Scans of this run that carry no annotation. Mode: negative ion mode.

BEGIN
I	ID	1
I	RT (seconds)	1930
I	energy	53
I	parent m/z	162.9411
* 61.988 -> I=100
END

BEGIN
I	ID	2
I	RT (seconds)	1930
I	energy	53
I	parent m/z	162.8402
* 61.988 -> I=100
* 162.841 -> I=11
END

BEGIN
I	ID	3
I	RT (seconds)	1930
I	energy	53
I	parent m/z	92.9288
* 65.015 -> I=100
* 92.929 -> I=93
* 65.999 -> I=47
* 64.007 -> I=31
END

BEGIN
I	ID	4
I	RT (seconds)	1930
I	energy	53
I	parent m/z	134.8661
* 134.867 -> I=100
* 92.026 -> I=23
* 65.015 -> I=21
* 99.927 -> I=10
* 80.063 -> I=9
* 91.989 -> I=8
END

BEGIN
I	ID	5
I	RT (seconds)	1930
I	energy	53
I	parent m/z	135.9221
* 61.988 -> I=100
* 91.990 -> I=9
* 134.119 -> I=6
* 60.904 -> I=5
* 78.095 -> I=5
* 59.083 -> I=5
END

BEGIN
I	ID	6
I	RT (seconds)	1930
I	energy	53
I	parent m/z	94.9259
* 94.926 -> I=100
* 68.176 -> I=35
* 56.181 -> I=29
* 83.158 -> I=29
END

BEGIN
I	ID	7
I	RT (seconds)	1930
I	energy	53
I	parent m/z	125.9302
* 125.930 -> I=100
* 65.999 -> I=57
* 91.992 -> I=53
* 120.029 -> I=43
END

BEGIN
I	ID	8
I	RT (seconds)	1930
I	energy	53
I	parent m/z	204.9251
* 61.988 -> I=100
* 91.993 -> I=11
* 140.121 -> I=10
* 154.088 -> I=10
* 91.989 -> I=9
END

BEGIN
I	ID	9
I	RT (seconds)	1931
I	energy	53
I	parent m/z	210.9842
* 68.996 -> I=100
* 91.989 -> I=95
* 188.966 -> I=72
* 62.063 -> I=54
END

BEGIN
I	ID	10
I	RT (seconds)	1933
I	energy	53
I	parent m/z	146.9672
* 61.988 -> I=100
END

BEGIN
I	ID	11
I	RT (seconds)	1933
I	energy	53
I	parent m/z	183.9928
* 68.996 -> I=100
* 69.999 -> I=54
* 113.990 -> I=22
* 112.987 -> I=7
END

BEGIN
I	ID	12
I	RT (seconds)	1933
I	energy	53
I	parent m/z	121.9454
* 61.988 -> I=100
END

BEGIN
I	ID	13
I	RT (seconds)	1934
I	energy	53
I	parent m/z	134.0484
* 134.048 -> I=100
* 91.991 -> I=37
* 99.310 -> I=35
* 58.699 -> I=34
* 63.565 -> I=33
* 56.867 -> I=33
END

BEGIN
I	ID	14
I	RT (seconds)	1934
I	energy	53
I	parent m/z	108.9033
* 91.990 -> I=100
* 80.230 -> I=99
* 71.513 -> I=99
* 62.388 -> I=93
* 51.832 -> I=88
END

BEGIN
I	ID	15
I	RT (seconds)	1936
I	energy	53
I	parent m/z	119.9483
* 61.988 -> I=100
END

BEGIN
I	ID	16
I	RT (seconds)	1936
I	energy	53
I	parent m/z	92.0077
* 74.313 -> I=100
* 65.052 -> I=98
* 59.755 -> I=96
* 83.668 -> I=94
* 59.667 -> I=94
* 66.452 -> I=93
* 58.198 -> I=88
END

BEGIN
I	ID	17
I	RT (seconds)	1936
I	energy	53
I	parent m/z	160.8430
* 160.844 -> I=100
* 91.993 -> I=18
* 137.952 -> I=16
* 58.063 -> I=14
END

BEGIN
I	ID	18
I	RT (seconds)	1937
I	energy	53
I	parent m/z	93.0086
* 93.010 -> I=100
* 65.015 -> I=91
* 65.999 -> I=41
* 64.006 -> I=29
END

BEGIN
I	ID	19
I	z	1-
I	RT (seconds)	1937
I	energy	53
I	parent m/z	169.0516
* 169.052 -> I=100
* 155.153 -> I=90
* 154.840 -> I=87
* 144.174 -> I=79
* 62.046 -> I=70
END

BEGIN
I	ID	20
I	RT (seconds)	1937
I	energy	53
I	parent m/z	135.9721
* 61.988 -> I=100
* 135.973 -> I=17
* 103.328 -> I=5
* 76.102 -> I=5
* 112.570 -> I=4
* 50.144 -> I=4
END

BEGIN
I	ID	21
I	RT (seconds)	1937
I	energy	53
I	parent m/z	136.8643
* 136.864 -> I=100
* 65.999 -> I=61
* 102.816 -> I=34
END

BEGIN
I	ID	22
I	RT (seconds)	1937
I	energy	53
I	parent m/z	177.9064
* 61.988 -> I=100
* 91.990 -> I=38
* 86.996 -> I=18
* 141.779 -> I=18
* 146.240 -> I=17
* 79.544 -> I=17
* 58.746 -> I=16
END

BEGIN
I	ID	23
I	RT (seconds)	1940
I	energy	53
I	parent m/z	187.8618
* 61.988 -> I=100
* 159.880 -> I=40
* 141.870 -> I=36
* 69.928 -> I=8
END

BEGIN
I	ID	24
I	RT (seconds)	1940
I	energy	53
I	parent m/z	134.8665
* 134.867 -> I=100
* 92.026 -> I=31
* 65.015 -> I=13
* 103.068 -> I=8
* 103.903 -> I=8
END

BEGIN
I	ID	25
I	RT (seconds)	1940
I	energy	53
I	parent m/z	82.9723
* 73.483 -> I=100
END

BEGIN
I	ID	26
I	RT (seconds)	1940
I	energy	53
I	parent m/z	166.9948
* 68.996 -> I=100
* 146.920 -> I=18
* 91.992 -> I=18
* 82.660 -> I=18
* 81.343 -> I=17
* 140.502 -> I=17
* 86.728 -> I=17
* 72.342 -> I=17
* 68.230 -> I=14
END

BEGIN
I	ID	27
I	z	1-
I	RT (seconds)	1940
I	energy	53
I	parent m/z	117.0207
* 73.030 -> I=100
* 99.927 -> I=72
* 117.021 -> I=25
* 90.010 -> I=17
* 99.963 -> I=16
END

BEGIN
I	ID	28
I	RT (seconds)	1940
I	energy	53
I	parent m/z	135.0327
* 92.026 -> I=100
* 135.033 -> I=51
* 91.992 -> I=46
* 65.015 -> I=45
END

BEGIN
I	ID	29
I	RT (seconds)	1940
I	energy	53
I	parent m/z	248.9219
* 99.927 -> I=100
* 61.988 -> I=37
* 91.990 -> I=37
* 156.090 -> I=23
END

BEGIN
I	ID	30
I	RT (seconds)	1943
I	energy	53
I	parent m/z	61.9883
* 61.988 -> I=100
END

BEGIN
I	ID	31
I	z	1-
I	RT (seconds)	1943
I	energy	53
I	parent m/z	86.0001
* 86.000 -> I=100
* 53.095 -> I=5
* 53.901 -> I=5
END

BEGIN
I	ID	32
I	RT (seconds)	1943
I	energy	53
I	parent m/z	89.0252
* 89.025 -> I=100
* 74.163 -> I=9
* 64.388 -> I=8
* 61.760 -> I=8
* 66.133 -> I=8
* 50.231 -> I=8
* 50.911 -> I=7
* 52.245 -> I=7
END

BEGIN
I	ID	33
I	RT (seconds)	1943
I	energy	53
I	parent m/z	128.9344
* 84.944 -> I=100
* 94.521 -> I=14
* 60.251 -> I=12
END

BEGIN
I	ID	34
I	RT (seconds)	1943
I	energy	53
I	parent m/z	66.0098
* 66.010 -> I=100
* 63.523 -> I=1
* 55.742 -> I=1
END

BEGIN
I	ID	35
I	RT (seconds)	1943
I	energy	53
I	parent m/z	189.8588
* 61.988 -> I=100
* 143.866 -> I=39
* 161.877 -> I=24
* 91.991 -> I=17
* 166.059 -> I=12
END

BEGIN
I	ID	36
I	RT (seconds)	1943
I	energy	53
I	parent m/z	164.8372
* 61.988 -> I=100
* 164.838 -> I=48
* 91.990 -> I=37
* 84.689 -> I=34
* 120.485 -> I=32
* 107.809 -> I=30
* 130.639 -> I=30
* 89.590 -> I=27
* 60.434 -> I=26
* 68.166 -> I=26
END

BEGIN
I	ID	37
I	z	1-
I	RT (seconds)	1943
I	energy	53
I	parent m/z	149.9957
* 91.990 -> I=100
* 110.214 -> I=39
* 146.951 -> I=33
* 90.176 -> I=31
* 51.337 -> I=30
END

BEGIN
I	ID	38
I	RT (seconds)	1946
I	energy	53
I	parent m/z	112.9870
* 68.996 -> I=100
END

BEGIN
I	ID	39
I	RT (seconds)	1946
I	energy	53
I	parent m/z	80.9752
* 53.871 -> I=100
* 67.341 -> I=94
* 55.095 -> I=92
END

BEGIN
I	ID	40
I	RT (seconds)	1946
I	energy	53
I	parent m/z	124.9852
* 61.988 -> I=100
* 96.961 -> I=4
END

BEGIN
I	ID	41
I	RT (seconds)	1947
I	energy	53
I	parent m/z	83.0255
* 83.026 -> I=100
* 63.238 -> I=11
* 81.055 -> I=9
* 62.537 -> I=9
* 78.445 -> I=8
* 56.829 -> I=8
* 52.445 -> I=7
END

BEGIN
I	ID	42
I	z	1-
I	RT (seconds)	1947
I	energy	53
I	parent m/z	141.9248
* 99.927 -> I=100
* 109.936 -> I=40
* 91.991 -> I=24
* 61.988 -> I=20
* 80.061 -> I=17
* 53.966 -> I=15
END

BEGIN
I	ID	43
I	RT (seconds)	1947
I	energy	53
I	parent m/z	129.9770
* 61.988 -> I=100
* 82.795 -> I=12
* 73.115 -> I=12
* 78.432 -> I=12
* 74.435 -> I=11
* 57.017 -> I=10
* 59.603 -> I=10
END

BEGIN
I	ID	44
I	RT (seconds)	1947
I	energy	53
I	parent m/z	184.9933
* 68.996 -> I=100
* 114.992 -> I=26
* 148.311 -> I=20
* 137.779 -> I=18
* 86.272 -> I=17
* 76.402 -> I=17
* 65.471 -> I=17
* 52.550 -> I=14
END

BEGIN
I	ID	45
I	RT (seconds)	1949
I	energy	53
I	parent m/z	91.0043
* 51.643 -> I=100
* 59.895 -> I=93
* 55.653 -> I=93
END

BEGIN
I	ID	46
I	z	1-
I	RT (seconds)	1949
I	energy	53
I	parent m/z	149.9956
* 149.996 -> I=100
* 106.006 -> I=49
* 106.157 -> I=15
* 53.920 -> I=12
END

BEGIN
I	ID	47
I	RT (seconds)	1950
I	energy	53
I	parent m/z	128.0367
* 128.037 -> I=100
* 57.210 -> I=13
* 69.727 -> I=13
* 65.857 -> I=13
* 50.885 -> I=12
END

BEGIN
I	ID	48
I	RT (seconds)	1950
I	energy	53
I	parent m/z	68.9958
* 69.010 -> I=100
END

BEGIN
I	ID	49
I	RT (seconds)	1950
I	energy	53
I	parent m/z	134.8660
* 134.867 -> I=100
* 92.026 -> I=29
* 99.927 -> I=19
* 65.015 -> I=17
* 91.992 -> I=14
* 98.081 -> I=8
* 81.940 -> I=7
* 56.037 -> I=7
* 73.979 -> I=6
END

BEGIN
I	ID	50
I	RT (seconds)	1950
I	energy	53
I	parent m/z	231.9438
* 61.988 -> I=100
* 99.927 -> I=11
* 91.992 -> I=7
* 75.889 -> I=5
* 151.195 -> I=5
* 74.952 -> I=4
END

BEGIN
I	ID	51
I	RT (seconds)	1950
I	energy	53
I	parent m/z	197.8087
* 61.988 -> I=100
* 162.841 -> I=53
* 68.996 -> I=32
* 73.003 -> I=24
* 54.052 -> I=20
END

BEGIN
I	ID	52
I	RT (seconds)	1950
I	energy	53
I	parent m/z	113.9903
* 70.000 -> I=100
* 68.996 -> I=90
* 109.829 -> I=39
* 66.249 -> I=36
* 111.663 -> I=32
* 79.750 -> I=32
END

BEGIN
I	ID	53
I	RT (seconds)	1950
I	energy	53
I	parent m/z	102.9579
* 61.988 -> I=100
* 59.014 -> I=48
* 65.959 -> I=45
* 69.880 -> I=42
END

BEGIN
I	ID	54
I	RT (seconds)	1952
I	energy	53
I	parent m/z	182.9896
* 68.996 -> I=100
* 112.987 -> I=27
END

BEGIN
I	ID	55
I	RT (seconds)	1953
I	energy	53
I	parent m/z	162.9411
* 61.988 -> I=100
* 91.990 -> I=5
END

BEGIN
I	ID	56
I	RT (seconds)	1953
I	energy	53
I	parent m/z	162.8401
* 61.988 -> I=100
* 162.841 -> I=13
END

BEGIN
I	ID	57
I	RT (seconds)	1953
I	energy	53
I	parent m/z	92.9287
* 65.015 -> I=100
* 92.929 -> I=74
* 64.007 -> I=28
* 50.016 -> I=23
END

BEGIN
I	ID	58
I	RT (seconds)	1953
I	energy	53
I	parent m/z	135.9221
* 61.988 -> I=100
* 91.993 -> I=10
* 85.038 -> I=7
* 55.024 -> I=6
* 54.040 -> I=5
END

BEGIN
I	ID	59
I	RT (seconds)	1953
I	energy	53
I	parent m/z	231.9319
* 61.988 -> I=100
* 91.993 -> I=11
* 99.927 -> I=11
* 91.988 -> I=7
* 70.078 -> I=4
END

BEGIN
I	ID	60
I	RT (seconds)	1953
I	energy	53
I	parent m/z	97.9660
* 61.988 -> I=100
* 58.814 -> I=29
* 79.742 -> I=27
* 50.779 -> I=27
* 62.692 -> I=26
* 53.822 -> I=24
END

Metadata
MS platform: Thermo Q Exactive Orbitrap
Sample: run type: pooled QC; material: Duodenum; treatment group: Quality Control; sample source: Quality Control
Data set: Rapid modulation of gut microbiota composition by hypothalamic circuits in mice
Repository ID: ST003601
